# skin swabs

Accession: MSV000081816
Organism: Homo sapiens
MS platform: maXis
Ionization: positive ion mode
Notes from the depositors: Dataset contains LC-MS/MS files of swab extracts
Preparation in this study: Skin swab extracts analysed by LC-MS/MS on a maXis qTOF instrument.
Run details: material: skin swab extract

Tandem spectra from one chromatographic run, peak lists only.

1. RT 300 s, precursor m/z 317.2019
101.079 13
105.068 12
108.091 11
110.102 10
125.152 11
127.073 11
131.088 8
135.076 9
155.086 10
157.097 12
173.128 10
182.111 8
187.151 10
193.115 11
197.128 13
199.141 9
212.195 8
215.183 23
219.139 9
223.067 8
232.084 8
244.223 8
245.159 11
254.198 12
255.212 10
271.207 100
271.238 9
273.217 18
276.168 7
277.139 13
280.271 20
290.226 11
298.271 8
299.205 30
301.222 13
315.196 8

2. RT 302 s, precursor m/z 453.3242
118.085 30
133.085 28
148.092 38
177.112 31
187.146 43
188.151 28
191.185 80
195.130 33
201.168 39
202.174 36
205.156 27
210.185 35
217.187 23
219.170 45
235.164 28
241.152 49
247.163 25
257.239 44
259.170 44
262.042 29
262.192 30
267.209 49
270.178 33
275.221 23
317.224 30
331.206 31
337.251 24
355.028 26
359.167 37
393.182 31
397.306 23
407.330 82
409.348 35
435.328 35
451.225 26
453.323 100

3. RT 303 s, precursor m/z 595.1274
149.023 19
193.049 100
194.055 9
195.053 5
211.062 5
237.075 62
238.080 9
341.060 8
359.071 4
385.091 64
386.094 17
429.116 34
430.121 6
533.106 7
577.133 66
578.137 21
579.149 7

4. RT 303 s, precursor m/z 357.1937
155.009 16
156.079 25
165.051 29
177.004 31
180.024 15
181.118 29
187.029 20
195.172 74
195.199 18
201.143 12
207.175 18
226.001 16
227.144 20
236.125 10
271.199 20
286.025 13
297.205 72
297.253 17
313.147 12
317.051 32
317.206 20
326.067 17
337.179 11
339.192 100
340.194 11
355.159 16
355.180 13
355.213 13
355.293 17

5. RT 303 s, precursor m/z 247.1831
137.130 6
155.143 85
156.145 10
173.153 6
174.160 4
229.180 100
230.184 19

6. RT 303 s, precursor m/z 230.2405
95.084 100
96.090 32
155.125 41
159.118 22
173.148 25
214.178 22
224.946 16

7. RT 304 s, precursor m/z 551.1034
87.053 14
91.056 13
115.076 17
119.077 18
133.086 15
149.025 56
149.094 14
183.150 12
193.049 100
211.100 22
217.110 17
221.079 12
228.131 11
241.110 15
269.175 15
294.854 15
299.195 14
303.184 13
307.181 18
331.123 11
331.166 13
341.064 31
341.125 14
343.063 13
358.135 12
359.072 13
385.091 57
424.126 12
436.527 13
473.358 13
533.121 14
534.107 24
540.289 27
548.388 15
549.313 16
549.369 12

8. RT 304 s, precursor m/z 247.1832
85.101 6
95.086 5
155.143 83
156.146 6
173.154 8
229.179 100
230.181 12

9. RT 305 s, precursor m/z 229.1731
81.068 33
108.073 42
109.104 63
137.095 49
137.133 44
155.147 100
173.145 45
174.165 31
213.005 30

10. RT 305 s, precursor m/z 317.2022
115.082 16
131.083 12
135.118 11
147.076 10
147.118 13
159.082 14
159.111 12
172.093 11
173.094 10
173.131 54
187.149 11
188.115 10
189.035 12
195.095 10
197.136 17
203.134 13
209.139 12
213.153 12
216.144 17
217.120 16
221.128 10
227.152 13
229.190 23
235.150 10
245.153 11
253.194 26
269.098 11
271.207 100
272.207 14
273.219 27
298.250 13
299.208 22
300.202 11
301.219 12
315.165 10
315.202 11

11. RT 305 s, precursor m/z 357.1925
85.029 42
113.096 23
153.087 19
171.147 35
174.138 29
195.170 20
204.100 14
221.025 35
242.903 11
283.099 14
297.211 100
298.207 57
303.201 17
315.194 17
317.105 19
319.277 26
326.046 21
331.914 21
339.188 59
339.214 46
340.209 16
341.243 25
342.197 31
342.295 8
355.181 21
355.237 33

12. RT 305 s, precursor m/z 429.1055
91.051 7
125.097 8
136.921 13
149.020 6
175.144 6
185.010 6
193.050 31
213.112 7
215.189 8
237.188 6
238.097 7
239.141 7
254.250 42
265.083 10
269.172 7
276.165 8
297.039 9
298.276 7
299.272 8
309.259 7
325.216 6
337.187 7
341.066 21
342.058 15
343.076 7
366.137 11
377.280 7
382.157 11
383.133 7
385.094 100
386.094 34
386.167 6
387.096 8
394.156 9
409.296 11
411.287 7

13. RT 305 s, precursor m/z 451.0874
89.061 46
117.073 37
133.085 73
148.065 40
158.961 42
166.092 36
171.114 24
175.075 38
187.109 37
193.161 45
195.125 48
202.109 48
205.125 26
211.100 44
212.202 85
219.185 34
229.174 37
234.922 37
247.193 54
250.174 40
281.116 50
291.156 38
305.154 27
317.194 36
318.277 49
348.705 43
357.275 32
393.252 26
406.321 35
412.281 31
423.252 24
434.303 37
435.285 52
442.000 23
448.241 31
449.250 100

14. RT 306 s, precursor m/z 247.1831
85.102 6
95.085 12
125.100 5
155.143 91
173.153 20
229.179 100
230.184 17

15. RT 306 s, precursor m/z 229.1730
151.110 67
168.070 96
186.108 100
194.161 64
211.101 98
211.170 100
212.149 85

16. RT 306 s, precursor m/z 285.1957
171.076 84
195.135 44
205.159 99
229.155 56
238.039 56
238.168 100
239.122 73
249.164 49
251.181 82
266.161 84

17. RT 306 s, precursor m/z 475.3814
228.133 5
236.169 9
240.232 100
241.233 12
473.298 6

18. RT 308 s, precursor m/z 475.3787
87.044 5
98.102 7
123.076 5
142.977 5
149.021 5
183.174 6
193.048 11
193.153 4
200.163 8
205.099 7
210.121 6
236.163 16
237.171 6
240.232 100
240.283 6
241.231 24
242.153 7
265.162 9
280.993 7
325.105 5
327.197 6
352.255 6
433.142 6
439.312 8
455.286 10
460.304 8
473.058 5
473.137 5
473.319 4

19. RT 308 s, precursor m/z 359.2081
111.072 21
112.075 17
147.129 15
171.040 21
189.125 30
195.958 24
229.059 15
239.110 18
239.172 23
255.119 13
283.106 12
287.120 20
293.207 16
295.190 14
295.228 12
301.223 19
314.709 4
318.210 16
325.244 22
326.243 25
341.106 22
343.168 23
348.691 3
357.215 19
359.212 100

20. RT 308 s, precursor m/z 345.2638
120.953 37
128.067 36
141.095 42
145.091 44
177.052 37
187.145 23
189.094 36
205.090 33
209.190 31
219.104 100
225.092 35
226.216 89
227.230 34
231.027 38
231.105 34
242.235 37
246.174 28
247.222 34
251.252 21
256.171 27
256.200 15
257.151 40
265.116 49
281.161 32
283.173 32
289.160 50
299.177 34
301.174 36
302.245 32
309.218 38
325.251 71
327.217 35
327.256 33

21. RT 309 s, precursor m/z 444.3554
113.965 23
131.103 19
133.089 39
136.920 20
137.100 28
138.916 29
141.089 23
147.118 22
169.029 24
173.060 33
177.944 57
186.130 23
209.101 29
221.080 19
231.150 17
233.074 27
265.240 18
298.188 19
300.222 21
305.154 19
307.261 59
359.158 17
359.246 35
378.162 25
385.097 31
389.277 23
390.163 25
396.168 100
398.135 21
404.222 19
405.037 21
409.145 21
414.192 16
428.319 49
442.328 20
442.357 23

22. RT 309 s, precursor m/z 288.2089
85.103 11
89.044 12
106.049 100
114.016 6
120.954 5
133.100 10
135.119 12
149.091 10
183.173 16
191.108 13
215.106 10
229.149 12
232.094 10
241.146 9
243.221 11
251.181 7
269.293 11
271.144 8
281.899 9
286.173 10
286.278 16

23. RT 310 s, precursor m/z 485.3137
83.046 43
89.064 58
104.079 50
119.084 45
131.082 50
147.100 86
164.919 53
169.096 89
173.126 50
181.122 42
187.044 32
205.148 50
219.161 32
220.159 45
221.135 43
221.154 47
228.123 68
237.284 56
239.124 42
249.150 76
265.152 36
280.230 32
309.253 73
351.175 40
355.264 100
363.258 40
393.218 34
421.312 34
422.304 35
433.320 34
439.281 44
439.332 32
455.311 39
465.321 37
483.219 42
483.247 71

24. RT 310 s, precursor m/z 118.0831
96.505 15
118.084 100

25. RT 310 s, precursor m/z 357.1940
121.065 20
150.128 7
170.153 20
181.084 15
239.170 13
259.130 12
263.235 24
267.156 19
275.282 34
289.851 13
295.196 23
300.218 10
315.215 20
317.140 14
317.205 11
318.142 21
318.207 12
322.234 13
323.293 13
332.306 15
339.192 100
339.319 18
340.136 24
340.202 27
341.002 12
355.187 15
355.290 25

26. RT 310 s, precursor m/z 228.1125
99.044 13
136.930 80
142.971 54
191.830 20
209.052 95
211.131 100

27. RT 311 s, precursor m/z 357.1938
169.116 7
183.137 5
191.141 8
212.236 8
215.087 8
215.202 10
255.143 7
264.240 8
271.199 8
275.277 19
277.210 9
299.190 12
316.306 7
317.207 15
320.208 7
321.246 6
323.235 8
337.178 6
339.129 7
339.191 100
339.238 6
340.204 9
341.196 17
355.239 5

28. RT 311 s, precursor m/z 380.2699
153.091 8
156.081 7
173.129 11
195.957 7
197.134 13
199.155 7
214.130 11
225.124 15
231.982 12
233.063 11
243.128 10
259.209 9
271.207 57
277.093 5
299.193 8
300.237 8
301.217 10
317.209 100
318.215 29
331.149 5
336.226 8
338.159 5
341.217 17
347.255 11
361.212 8

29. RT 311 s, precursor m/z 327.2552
99.089 51
127.084 94
142.936 35
145.099 80
145.153 6
184.093 32
185.133 29
212.874 20
226.213 22
227.199 100
239.146 18
249.217 28
263.150 28
270.239 19
281.271 17
283.164 31
285.815 13
289.217 29
299.277 32
309.247 30
325.144 61
325.329 16

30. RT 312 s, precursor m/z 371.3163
268.263 100
269.267 15

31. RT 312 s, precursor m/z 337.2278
91.052 8
105.069 10
107.084 7
109.098 24
113.091 10
121.102 8
123.115 11
126.096 7
145.098 9
148.118 7
151.112 17
159.116 17
160.119 10
197.117 11
199.148 18
201.162 7
203.173 12
205.124 8
243.209 14
245.157 10
245.225 21
245.279 12
255.212 37
273.191 7
273.221 61
274.220 13
289.216 25
291.187 8
291.233 39
299.202 9
301.217 69
302.218 24
318.208 8
319.226 100
320.228 18
335.220 10

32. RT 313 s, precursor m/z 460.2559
113.963 5
119.086 100
120.088 10
135.076 8
147.065 4
281.138 11
353.112 4
415.210 80
416.211 23
417.219 9

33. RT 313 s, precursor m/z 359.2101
85.025 15
113.095 13
131.078 9
136.919 12
167.087 16
177.960 9
184.008 14
204.096 10
206.122 10
212.153 11
212.240 10
239.184 10
268.272 10
272.207 9
273.136 10
273.165 8
274.227 9
301.201 11
315.127 15
339.196 25
340.237 14
341.214 11
357.202 100

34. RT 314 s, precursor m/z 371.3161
268.264 100
269.267 20

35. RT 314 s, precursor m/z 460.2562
119.086 66
135.082 9
136.082 5
260.915 4
281.137 10
362.322 6
379.307 5
394.144 6
415.213 100
416.213 28
417.152 5

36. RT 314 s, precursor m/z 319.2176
95.084 27
107.084 30
108.091 17
121.103 26
127.096 23
135.123 48
139.157 29
142.026 18
147.116 25
159.128 26
165.088 25
171.119 16
173.132 16
175.112 23
191.145 19
197.128 18
217.120 40
217.198 31
219.210 20
227.181 20
231.144 35
245.162 17
246.185 23
255.209 76
261.187 11
270.143 20
271.219 20
272.204 42
273.228 75
274.231 59
275.240 31
290.228 28
301.157 24
301.216 100
303.224 21
303.245 37

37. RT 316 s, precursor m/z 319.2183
111.113 10
133.102 19
135.112 8
144.092 12
147.097 7
147.119 15
149.097 41
149.130 9
157.103 6
159.115 16
160.116 10
179.109 9
189.126 6
193.124 6
199.156 9
201.138 6
203.139 10
229.160 20
230.185 10
231.176 21
245.224 25
253.168 10
254.196 9
255.212 73
256.222 16
258.045 7
272.207 14
273.000 7
273.223 100
274.230 52
275.236 9
275.267 11
283.164 7
301.219 32
303.230 12
317.216 29

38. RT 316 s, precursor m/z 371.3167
85.027 5
85.058 10
143.011 5
153.129 8
158.087 6
226.213 7
228.188 7
241.039 5
243.215 10
245.188 8
268.264 100
269.263 30
274.133 5
281.249 8
284.221 5
290.219 5
309.246 6
325.263 7
327.180 5
329.205 5
330.156 7
335.233 5
351.204 6
353.238 7
360.010 8
365.914 6
369.204 8

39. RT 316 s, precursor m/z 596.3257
213.127 4
516.386 100
517.387 27
518.390 5
593.383 6
594.398 4

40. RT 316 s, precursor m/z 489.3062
89.059 29
105.065 21
126.102 21
131.070 20
133.087 90
163.144 24
168.111 18
175.145 18
177.105 19
187.149 100
191.183 35
212.250 21
215.175 21
219.177 31
235.167 22
257.232 29
273.164 19
315.201 20
315.238 20
379.300 26
381.288 22
406.355 66
407.272 29
407.296 42
407.322 34
407.350 47
408.293 20
408.344 18
425.307 49
426.308 27
429.313 22
453.247 19
453.296 28
471.307 69
472.311 23
487.335 46
